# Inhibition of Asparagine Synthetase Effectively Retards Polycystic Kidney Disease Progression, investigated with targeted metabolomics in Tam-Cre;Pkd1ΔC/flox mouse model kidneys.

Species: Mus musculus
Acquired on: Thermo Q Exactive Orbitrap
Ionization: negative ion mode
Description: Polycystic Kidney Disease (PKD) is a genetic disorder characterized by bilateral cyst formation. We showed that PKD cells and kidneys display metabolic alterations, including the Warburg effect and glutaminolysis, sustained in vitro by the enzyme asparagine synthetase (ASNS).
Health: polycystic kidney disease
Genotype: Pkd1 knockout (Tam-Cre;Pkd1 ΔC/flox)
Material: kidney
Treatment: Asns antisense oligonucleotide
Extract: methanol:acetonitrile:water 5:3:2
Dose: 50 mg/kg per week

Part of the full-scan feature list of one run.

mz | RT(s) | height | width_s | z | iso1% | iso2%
471.264 | 131 | 6.7e4 | 2 | - | - | -
309.207 | 131 | 6.2e4 | 5 | - | - | -
316.257 | 131 | 5.9e4 | 1 | - | - | -
113.036 | 131 | 5.9e4 | 3 | - | - | -
330.292 | 131 | 5.6e4 | 4 | - | - | -
412.171 | 131 | 1.8e5 | 6 | - | - | -
343.268 | 131 | 1.6e5 | 9 | - | - | -
267.197 | 131 | 8.3e4 | 2 | - | - | -
155.071 | 131 | 6.1e4 | 2 | - | - | -
587.238 | 131 | 5.4e4 | 2 | - | - | -
195.139 | 131 | 6.4e5 | 1 | 1 | 18 | -
791.487 | 131 | 3.2e5 | 2 | 1 | 61 | -
779.590 | 131 | 1.3e5 | 8 | - | - | -
687.578 | 131 | 1.1e5 | 12 | - | - | -
156.991 | 131 | 5.9e4 | 7 | - | - | -
611.402 | 132 | 4.6e5 | 7 | - | - | -
389.273 | 132 | 3.5e5 | 14 | - | - | -
367.161 | 132 | 3.4e5 | 12 | - | - | -
183.139 | 132 | 2.8e5 | 2 | - | - | -
405.304 | 132 | 2.7e5 | 16 | 1 | 33 | -
381.195 | 132 | 2.5e5 | 5 | - | - | -
327.218 | 132 | 2.0e5 | 3 | - | - | -
525.434 | 132 | 2.0e5 | 1 | - | - | -
822.566 | 132 | 1.8e5 | 3 | - | - | -
653.358 | 132 | 1.7e5 | 8 | 1 | 47 | -
579.358 | 132 | 1.6e5 | 6 | - | - | -
132.900 | 132 | 1.3e5 | 5 | - | - | -
503.163 | 132 | 1.2e5 | 5 | - | - | -
93.824 | 132 | 7.8e4 | 4 | - | - | -
452.294 | 132 | 7.4e4 | 6 | - | - | -
73.029 | 132 | 6.5e4 | 3 | - | - | -
76.300 | 132 | 6.2e4 | 9 | - | - | -
525.310 | 132 | 5.9e4 | 3 | - | - | -
227.129 | 132 | 5.8e4 | 2 | - | - | -
407.266 | 132 | 6.2e5 | 24 | - | - | -
257.212 | 132 | 4.3e5 | 2 | - | - | -
850.596 | 132 | 2.9e5 | 16 | - | - | -
535.403 | 132 | 2.6e5 | 6 | - | - | -
421.299 | 132 | 1.8e5 | 5 | 1 | 32 | -
253.144 | 132 | 1.5e5 | 1 | - | - | -
421.148 | 132 | 1.1e5 | 20 | - | - | -
829.579 | 132 | 8.3e4 | 2 | - | - | -
385.154 | 132 | 8.0e4 | 8 | - | - | -
91.305 | 132 | 7.2e4 | 8 | - | - | -
343.249 | 132 | 7.1e4 | 3 | - | - | -
392.292 | 132 | 5.3e4 | 2 | - | - | -
389.292 | 132 | 5.6e5 | 8 | - | - | -
430.871 | 132 | 5.5e5 | 1 | - | - | -
426.877 | 132 | 3.8e5 | 1 | - | - | -
509.261 | 132 | 3.2e5 | 8 | 1 | 38 | -
311.223 | 132 | 3.2e5 | 3 | - | - | -
432.868 | 132 | 2.8e5 | 1 | - | - | -
417.268 | 132 | 2.7e5 | 11 | 1 | 30 | -
490.892 | 132 | 2.7e5 | 1 | - | - | -
474.879 | 132 | 2.3e5 | 1 | - | - | -
318.905 | 132 | 2.1e5 | 1 | - | - | -
316.908 | 132 | 1.6e5 | 2 | - | - | -
476.876 | 132 | 1.5e5 | 1 | - | - | -
413.166 | 132 | 1.3e5 | 12 | - | - | -
492.889 | 132 | 7.7e4 | 1 | - | - | -
185.155 | 132 | 6.8e4 | 14 | - | - | -
473.385 | 133 | 5.9e5 | 33 | 1 | 36 | -
352.202 | 133 | 5.6e5 | 12 | - | - | -
389.325 | 133 | 5.3e5 | 10 | - | - | -
269.212 | 133 | 3.8e5 | 2 | - | - | -
617.482 | 133 | 3.7e5 | 9 | - | - | -
488.895 | 133 | 3.5e5 | 1 | - | - | -
403.325 | 133 | 3.5e5 | 14 | 1 | 27 | -
225.150 | 133 | 3.1e5 | 2 | 1 | 20 | -
392.317 | 133 | 2.7e5 | 33 | - | - | -
368.219 | 133 | 2.7e5 | 7 | - | - | -
869.611 | 133 | 2.5e5 | 21 | - | - | -
378.294 | 133 | 2.5e5 | 10 | - | - | -
486.898 | 133 | 1.6e5 | 1 | - | - | -
363.185 | 133 | 1.4e5 | 12 | - | - | -
874.597 | 133 | 9.4e4 | 6 | - | - | -
385.260 | 133 | 8.8e4 | 5 | - | - | -
495.300 | 133 | 6.9e4 | 6 | - | - | -
287.114 | 133 | 5.6e4 | 3 | - | - | -
791.564 | 133 | 5.2e4 | 4 | - | - | -
767.487 | 133 | 5.8e5 | 3 | 1 | 45 | -
377.299 | 133 | 5.7e5 | 15 | 1 | 15 | -
90.834 | 133 | 3.4e5 | 2 | - | - | -
315.254 | 133 | 3.2e5 | 2 | 1 | 23 | -
454.274 | 133 | 2.2e5 | 21 | - | - | -
299.223 | 133 | 1.7e5 | 1 | - | - | -
308.198 | 133 | 1.7e5 | 4 | - | - | -
90.946 | 133 | 1.4e5 | 2 | - | - | -
136.863 | 133 | 1.3e5 | 2 | - | - | -
405.286 | 133 | 1.2e5 | 5 | - | - | -
593.390 | 133 | 1.0e5 | 5 | - | - | -
385.253 | 133 | 7.2e4 | 4 | - | - | -
587.471 | 133 | 4.2e5 | 1 | 1 | 36 | -
521.397 | 133 | 1.3e5 | 4 | - | - | -
780.593 | 133 | 8.8e4 | 6 | - | - | -
91.305 | 133 | 7.3e4 | 5 | - | - | -
96.391 | 133 | 5.7e4 | 1 | - | - | -
441.263 | 133 | 5.7e4 | 3 | - | - | -
563.380 | 133 | 2.0e5 | 1 | - | - | -
521.387 | 133 | 1.5e5 | 4 | - | - | -
823.569 | 133 | 9.6e4 | 6 | - | - | -
807.501 | 133 | 9.3e4 | 7 | - | - | -
743.542 | 133 | 6.2e4 | 3 | - | - | -
314.078 | 134 | 6.7e5 | 1 | - | - | -
91.022 | 134 | 6.1e5 | 1 | - | - | -
249.150 | 134 | 4.4e5 | 1 | - | - | -
315.075 | 134 | 4.2e5 | 1 | - | - | -
297.047 | 134 | 3.9e5 | 1 | - | - | -
322.215 | 134 | 1.7e5 | 1 | - | - | -
339.254 | 134 | 1.7e5 | 2 | - | - | -
365.204 | 134 | 1.3e5 | 8 | - | - | -
213.077 | 134 | 6.9e4 | 3 | - | - | -
723.981 | 134 | 6.9e4 | 5 | - | - | -
313.238 | 134 | 6.6e5 | 2 | 1 | 31 | -
834.529 | 134 | 4.1e5 | 6 | 1 | 55 | -
563.450 | 134 | 2.7e5 | 1 | - | - | -
189.165 | 134 | 1.8e5 | 1 | - | - | -
457.212 | 134 | 1.2e5 | 8 | - | - | -
315.197 | 134 | 8.7e4 | 2 | - | - | -
390.294 | 134 | 8.2e4 | 8 | - | - | -
837.547 | 134 | 6.9e4 | 3 | - | - | -
93.725 | 134 | 6.3e4 | 1 | - | - | -
737.536 | 134 | 5.3e4 | 1 | - | - | -
611.037 | 134 | 4.1e5 | 1 | - | - | -
361.278 | 134 | 2.1e5 | 8 | - | - | -
539.359 | 134 | 1.9e5 | 2 | - | - | -
88.167 | 134 | 1.7e5 | 2 | - | - | -
136.863 | 134 | 1.5e5 | 3 | - | - | -
393.313 | 134 | 1.2e5 | 2 | - | - | -
760.514 | 134 | 1.0e5 | 5 | - | - | -
297.280 | 134 | 9.0e4 | 6 | - | - | -
161.046 | 134 | 6.8e4 | 6 | - | - | -
369.159 | 134 | 6.2e4 | 8 | - | - | -
325.239 | 134 | 2.3e5 | 3 | - | - | -
749.532 | 134 | 1.4e5 | 12 | - | - | -
88.279 | 134 | 6.9e4 | 1 | - | - | -
243.197 | 135 | 3.0e5 | 2 | - | - | -
537.310 | 135 | 1.8e5 | 1 | - | - | -
375.278 | 135 | 1.7e5 | 5 | - | - | -
787.533 | 135 | 1.7e5 | 4 | - | - | -
269.118 | 135 | 1.3e5 | 1 | - | - | -
808.513 | 135 | 1.2e5 | 3 | - | - | -
201.957 | 135 | 8.1e4 | 5 | - | - | -
348.203 | 135 | 7.5e4 | 8 | - | - | -
527.253 | 135 | 7.1e4 | 6 | - | - | -
716.524 | 135 | 6.3e4 | 4 | - | - | -
743.487 | 135 | 6.2e5 | 3 | 1 | 42 | -
645.531 | 135 | 3.7e5 | 1 | 1 | 53 | -
790.535 | 135 | 2.6e5 | 9 | - | - | -
388.155 | 135 | 2.0e5 | 2 | - | - | -
408.269 | 135 | 1.6e5 | 8 | - | - | -
643.477 | 135 | 1.4e5 | 1 | - | - | -
765.507 | 135 | 1.2e5 | 10 | - | - | -
579.412 | 135 | 1.1e5 | 1 | - | - | -
427.190 | 135 | 8.3e4 | 10 | - | - | -
787.511 | 135 | 7.7e4 | 6 | - | - | -
90.059 | 135 | 7.2e4 | 5 | - | - | -
143.035 | 135 | 5.6e4 | 2 | - | - | -
169.087 | 135 | 5.6e4 | 5 | - | - | -
782.498 | 135 | 4.0e5 | 6 | 1 | 46 | -
547.422 | 135 | 1.1e5 | 13 | - | - | -
510.263 | 135 | 9.7e4 | 2 | - | - | -
84.724 | 135 | 9.4e4 | 9 | - | - | -
715.512 | 135 | 8.7e4 | 5 | - | - | -
85.171 | 135 | 7.1e4 | 4 | - | - | -
122.976 | 135 | 6.1e4 | 1 | - | - | -
470.286 | 135 | 5.9e4 | 5 | - | - | -
387.294 | 135 | 1.4e5 | 15 | - | - | -
724.485 | 135 | 1.4e5 | 4 | 2 | 90 | -
471.263 | 135 | 9.3e4 | 2 | - | - | -
898.491 | 135 | 5.9e4 | 3 | - | - | -
302.234 | 136 | 3.1e5 | 1 | - | - | -
175.113 | 136 | 2.0e5 | 1 | - | - | -
836.543 | 136 | 1.3e5 | 6 | - | - | -
383.280 | 136 | 1.2e5 | 2 | - | - | -
461.349 | 136 | 1.1e5 | 9 | - | - | -
126.936 | 136 | 1.0e5 | 2 | - | - | -
411.268 | 136 | 9.9e4 | 2 | - | - | -
293.212 | 136 | 8.6e4 | 4 | - | - | -
307.205 | 136 | 7.9e4 | 2 | - | - | -
723.479 | 136 | 7.6e4 | 7 | - | - | -
325.079 | 136 | 5.0e5 | 1 | - | - | -
85.501 | 136 | 4.7e5 | 2 | - | - | -
747.517 | 136 | 4.1e5 | 8 | 1 | 71 | -
295.228 | 136 | 3.0e5 | 1 | - | - | -
786.529 | 136 | 3.0e5 | 7 | - | - | -
85.612 | 136 | 1.9e5 | 3 | - | - | -
742.539 | 136 | 1.6e5 | 7 | - | - | -
386.274 | 136 | 1.4e5 | 3 | - | - | -
741.527 | 136 | 1.3e5 | 9 | - | - | -
791.542 | 136 | 1.3e5 | 15 | - | - | -
469.293 | 136 | 1.3e5 | 16 | - | - | -
287.223 | 136 | 1.2e5 | 2 | - | - | -
455.268 | 136 | 1.0e5 | 9 | - | - | -
169.051 | 136 | 7.6e4 | 3 | - | - | -
744.527 | 136 | 7.6e4 | 5 | - | - | -
551.363 | 136 | 7.1e4 | 8 | - | - | -
196.028 | 136 | 6.3e4 | 2 | - | - | -
392.309 | 136 | 6.7e5 | 55 | - | - | -
134.865 | 136 | 4.8e5 | 29 | - | - | -
327.254 | 136 | 4.7e5 | 1 | 1 | 26 | -
342.178 | 136 | 3.5e5 | 13 | - | - | -
97.328 | 136 | 3.0e5 | 57 | - | - | -
713.494 | 136 | 1.3e5 | 4 | - | - | -
425.364 | 136 | 9.5e4 | 5 | - | - | -
789.548 | 136 | 9.4e4 | 7 | - | - | -
774.544 | 137 | 2.1e5 | 5 | - | - | -
241.181 | 137 | 1.6e5 | 2 | - | - | -
91.170 | 137 | 1.2e5 | 3 | - | - | -
536.406 | 137 | 1.2e5 | 11 | - | - | -
726.501 | 137 | 1.1e5 | 3 | - | - | -
417.172 | 137 | 1.0e5 | 2 | - | - | -
330.292 | 137 | 1.0e5 | 7 | - | - | -
313.165 | 137 | 8.6e4 | 4 | - | - | -
828.574 | 137 | 8.0e4 | 4 | - | - | -
577.433 | 137 | 7.9e4 | 2 | - | - | -
341.197 | 137 | 7.2e4 | 2 | - | - | -
91.058 | 137 | 2.7e5 | 3 | - | - | -
597.368 | 137 | 1.2e5 | 15 | - | - | -
792.553 | 137 | 8.4e4 | 6 | - | - | -
736.491 | 137 | 8.3e4 | 7 | - | - | -
125.900 | 137 | 8.1e4 | 2 | - | - | -
515.235 | 137 | 7.5e4 | 2 | - | - | -
766.510 | 137 | 6.8e4 | 2 | - | - | -
134.866 | 137 | 2.7e5 | 46 | - | - | -
399.275 | 137 | 2.1e5 | 2 | - | - | -
248.582 | 137 | 1.2e5 | 4 | - | - | -
128.035 | 137 | 7.5e4 | 2 | - | - | -
203.056 | 137 | 6.5e4 | 4 | - | - | -
287.114 | 137 | 5.4e4 | 2 | - | - | -
789.527 | 137 | 6.8e5 | 16 | - | - | -
265.148 | 137 | 4.3e5 | 82 | - | - | -
886.608 | 137 | 3.1e5 | 1 | 1 | 63 | -
758.476 | 137 | 2.8e5 | 2 | 1 | 52 | -
97.947 | 137 | 2.1e5 | 1 | - | - | -
112.955 | 137 | 2.0e5 | 4 | - | - | -
740.524 | 137 | 1.9e5 | 11 | - | - | -
599.508 | 137 | 1.4e5 | 2 | - | - | -
548.242 | 137 | 9.4e4 | 6 | - | - | -
309.174 | 137 | 8.8e4 | 7 | - | - | -
277.184 | 137 | 7.7e4 | 3 | - | - | -
199.007 | 137 | 6.6e4 | 6 | - | - | -
339.200 | 138 | 6.1e5 | 25 | 1 | 19 | -
185.155 | 138 | 4.6e5 | 2 | - | - | -
329.288 | 138 | 3.7e5 | 27 | - | - | -
743.523 | 138 | 1.7e5 | 6 | - | - | -
389.335 | 138 | 1.7e5 | 6 | - | - | -
613.033 | 138 | 1.6e5 | 2 | - | - | -
592.364 | 138 | 1.1e5 | 4 | - | - | -
276.030 | 138 | 1.0e5 | 2 | - | - | -
98.059 | 138 | 9.9e4 | 1 | - | - | -
389.255 | 138 | 8.5e4 | 2 | - | - | -
267.197 | 138 | 7.3e4 | 2 | - | - | -
257.139 | 138 | 6.5e4 | 2 | - | - | -
221.155 | 138 | 6.9e5 | 1 | - | - | -
197.155 | 138 | 3.4e5 | 2 | - | - | -
99.926 | 138 | 2.0e5 | 5 | - | - | -
160.937 | 138 | 1.3e5 | 9 | - | - | -
273.135 | 138 | 6.8e4 | 5 | - | - | -
136.863 | 138 | 2.1e5 | 4 | - | - | -
907.534 | 138 | 2.1e5 | 2 | 1 | 41 | -
527.450 | 138 | 1.8e5 | 2 | - | - | -
377.299 | 138 | 3.6e5 | 20 | - | - | -
166.994 | 138 | 3.2e5 | 61 | - | - | -
119.035 | 138 | 7.8e4 | 2 | - | - | -
524.242 | 138 | 7.5e4 | 11 | - | - | -
354.203 | 138 | 5.9e4 | 2 | - | - | -
99.020 | 139 | 9.5e4 | 1 | - | - | -
241.217 | 139 | 8.5e4 | 17 | - | - | -
371.280 | 139 | 7.7e4 | 2 | - | - | -
103.040 | 139 | 6.3e4 | 2 | - | - | -
475.382 | 139 | 5.3e4 | 2 | - | - | -
389.325 | 139 | 6.5e5 | 8 | - | - | -
341.270 | 139 | 1.9e5 | 2 | - | - | -
561.438 | 139 | 1.6e5 | 9 | - | - | -
257.212 | 139 | 1.4e5 | 4 | - | - | -
84.009 | 139 | 1.1e5 | 11 | - | - | -
293.179 | 139 | 1.1e5 | 7 | - | - | -
872.553 | 139 | 9.2e4 | 4 | - | - | -
586.532 | 139 | 7.7e4 | 7 | - | - | -
259.082 | 139 | 6.0e4 | 3 | - | - | -
491.191 | 139 | 5.8e4 | 3 | - | - | -
236.096 | 139 | 3.1e5 | 79 | - | - | -
469.283 | 139 | 2.4e5 | 12 | - | - | -
389.287 | 139 | 2.1e5 | 2 | - | - | -
618.485 | 139 | 1.7e5 | 12 | - | - | -
71.014 | 139 | 1.6e5 | 16 | - | - | -
467.232 | 139 | 1.4e5 | 3 | - | - | -
95.952 | 139 | 9.3e4 | 12 | - | - | -
130.944 | 139 | 9.0e4 | 16 | - | - | -
227.092 | 139 | 7.7e4 | 2 | - | - | -
351.210 | 139 | 7.4e4 | 4 | - | - | -
135.971 | 139 | 6.4e4 | 3 | - | - | -
271.192 | 139 | 5.4e4 | 2 | - | - | -
868.543 | 139 | 5.3e4 | 3 | - | - | -
734.477 | 140 | 5.5e5 | 2 | 1 | 42 | -
461.349 | 140 | 1.1e5 | 2 | - | - | -
525.201 | 140 | 1.1e5 | 11 | - | - | -
308.198 | 140 | 9.2e4 | 11 | - | - | -
126.936 | 140 | 8.6e4 | 6 | - | - | -
151.040 | 140 | 6.8e4 | 7 | - | - | -
677.449 | 140 | 6.5e4 | 4 | - | - | -
136.893 | 140 | 5.6e4 | 8 | - | - | -
822.537 | 140 | 5.0e5 | 5 | - | - | -
116.926 | 140 | 3.5e5 | 2 | - | - | -
470.261 | 140 | 2.9e5 | 15 | 1 | 25 | -
136.863 | 140 | 2.0e5 | 1 | - | - | -
375.277 | 140 | 1.4e5 | 5 | - | - | -
191.180 | 140 | 1.1e5 | 1 | - | - | -
766.482 | 140 | 1.0e5 | 4 | - | - | -
614.563 | 140 | 9.8e4 | 4 | - | - | -
319.228 | 140 | 9.3e4 | 4 | - | - | -
117.019 | 140 | 8.9e4 | 8 | - | - | -
824.544 | 140 | 8.2e4 | 3 | - | - | -
355.249 | 140 | 8.0e4 | 4 | - | - | -
425.176 | 140 | 6.4e4 | 5 | - | - | -
575.417 | 140 | 6.0e4 | 2 | - | - | -
487.268 | 140 | 5.5e4 | 3 | - | - | -
491.359 | 140 | 3.8e5 | 1 | 1 | 33 | -
565.466 | 140 | 3.2e5 | 1 | 1 | 44 | -
541.375 | 140 | 2.2e5 | 1 | - | - | -
445.239 | 140 | 1.7e5 | 15 | - | - | -
867.540 | 140 | 1.5e5 | 3 | - | - | -
627.539 | 140 | 1.1e5 | 2 | - | - | -
365.204 | 140 | 1.1e5 | 3 | - | - | -
299.259 | 140 | 9.3e4 | 2 | - | - | -
659.547 | 140 | 8.1e4 | 1 | - | - | -
923.494 | 140 | 7.7e4 | 2 | - | - | -
510.262 | 140 | 6.5e4 | 7 | - | - | -
343.177 | 140 | 6.5e4 | 9 | - | - | -
243.160 | 140 | 6.3e4 | 4 | - | - | -
247.170 | 140 | 1.9e5 | 1 | - | - | -
285.244 | 140 | 1.8e5 | 4 | - | - | -
344.175 | 140 | 1.4e5 | 8 | - | - | -
136.863 | 141 | 2.3e5 | 2 | - | - | -
368.193 | 141 | 1.1e5 | 9 | - | - | -
470.287 | 141 | 8.1e4 | 5 | - | - | -
97.579 | 141 | 6.8e4 | 43 | - | - | -
435.261 | 141 | 6.1e4 | 4 | - | - | -
390.293 | 141 | 5.8e4 | 2 | - | - | -
367.285 | 141 | 3.6e5 | 3 | 1 | 26 | -
94.981 | 141 | 2.3e5 | 23 | - | - | -
342.173 | 141 | 1.4e5 | 10 | - | - | -
156.912 | 141 | 1.0e5 | 9 | - | - | -
213.150 | 141 | 8.2e4 | 6 | - | - | -
533.352 | 141 | 3.6e5 | 20 | - | - | -
585.529 | 141 | 1.9e5 | 17 | - | - | -
149.010 | 141 | 1.6e5 | 1 | - | - | -
408.268 | 141 | 1.1e5 | 8 | - | - | -
365.234 | 141 | 9.2e4 | 4 | - | - | -
291.200 | 141 | 7.4e4 | 4 | - | - | -
792.553 | 141 | 6.9e4 | 4 | - | - | -
397.254 | 141 | 6.2e4 | 7 | - | - | -
808.514 | 141 | 6.2e4 | 4 | - | - | -
569.283 | 141 | 6.0e4 | 5 | - | - | -
161.914 | 141 | 5.4e4 | 2 | - | - | -
389.326 | 141 | 6.6e5 | 14 | - | - | -
223.170 | 141 | 5.9e5 | 3 | 1 | 16 | -
603.482 | 141 | 2.6e5 | 1 | 1 | 48 | -
392.284 | 141 | 2.5e5 | 33 | - | - | -
579.391 | 141 | 1.8e5 | 1 | - | - | -
401.141 | 141 | 1.0e5 | 12 | - | - | -
133.992 | 141 | 7.3e4 | 6 | - | - | -
137.987 | 141 | 7.0e4 | 3 | - | - | -
716.524 | 141 | 6.4e4 | 2 | - | - | -
553.466 | 142 | 2.2e5 | 2 | - | - | -
283.228 | 142 | 2.0e5 | 4 | - | - | -
311.296 | 142 | 1.3e5 | 3 | - | - | -
614.358 | 142 | 1.3e5 | 3 | - | - | -
227.015 | 142 | 1.1e5 | 3 | - | - | -
847.550 | 142 | 7.8e4 | 4 | - | - | -
327.180 | 142 | 7.7e4 | 2 | - | - | -
443.242 | 142 | 4.6e5 | 10 | 1 | 24 | -
399.269 | 142 | 3.5e5 | 4 | 1 | 20 | -
794.534 | 142 | 2.5e5 | 9 | 1 | 36 | -
611.384 | 142 | 2.4e5 | 22 | - | - | -
776.553 | 142 | 1.3e5 | 5 | - | - | -
95.280 | 142 | 1.1e5 | 2 | - | - | -
194.049 | 142 | 1.1e5 | 8 | - | - | -
427.306 | 142 | 1.0e5 | 2 | - | - | -
375.277 | 142 | 1.0e5 | 3 | - | - | -
413.291 | 142 | 1.0e5 | 1 | - | - | -
168.989 | 142 | 9.5e4 | 12 | - | - | -
653.358 | 142 | 8.7e4 | 4 | - | - | -
780.592 | 142 | 8.2e4 | 4 | - | - | -
345.168 | 142 | 8.0e4 | 8 | - | - | -
277.184 | 142 | 6.8e4 | 2 | - | - | -
253.181 | 142 | 6.5e4 | 3 | - | - | -
723.497 | 142 | 5.8e4 | 1 | - | - | -
419.337 | 142 | 5.7e4 | 3 | - | - | -
298.156 | 142 | 1.1e5 | 7 | - | - | -
389.345 | 142 | 9.1e4 | 8 | - | - | -
344.170 | 142 | 9.1e4 | 3 | - | - | -
455.268 | 142 | 8.9e4 | 1 | - | - | -
241.108 | 142 | 8.6e4 | 9 | - | - | -
521.397 | 142 | 8.3e4 | 6 | - | - | -
393.287 | 142 | 8.2e4 | 7 | - | - | -
627.575 | 142 | 6.9e4 | 3 | - | - | -
789.548 | 142 | 6.4e4 | 4 | - | - | -
185.046 | 142 | 6.1e4 | 4 | - | - | -
